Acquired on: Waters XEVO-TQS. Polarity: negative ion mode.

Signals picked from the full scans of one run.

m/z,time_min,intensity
147.130,0.17,2.5e6
94.425,0.20,9.6e5
255.029,0.20,7.9e5
191.059,0.24,6.8e6
191.123,0.24,4.6e6
190.611,0.24,3.9e6
190.675,0.24,3.9e6
191.187,0.24,3.8e6
190.803,0.24,2.7e6
522.790,0.24,2.3e6
283.267,0.24,9.0e5
324.951,0.34,2.6e6
60.610,0.34,1.2e6
283.139,0.37,1.1e6
173.129,0.37,9.3e5
297.098,0.44,1.5e6
78.862,0.44,9.3e5
297.226,0.44,7.7e5
310.608,0.44,5.5e5
147.322,0.48,1.5e6
116.967,0.48,1.1e6
116.519,0.48,5.9e5
339.037,0.51,2.0e6
194.965,0.51,1.1e6
173.065,0.51,5.8e5
310.736,0.54,1.4e6
194.517,0.54,7.4e5
195.221,0.54,5.6e5
154.878,0.54,5.1e5
97.050,0.58,1.2e6
338.653,0.58,7.5e5
296.970,0.61,1.2e6
672.855,0.61,7.6e5
325.463,0.65,1.6e6
325.335,0.68,2.3e6
172.745,0.68,7.5e5
78.606,0.68,5.7e5
61.122,0.71,1.9e6
168.902,0.71,1.1e6
194.901,0.71,8.8e5
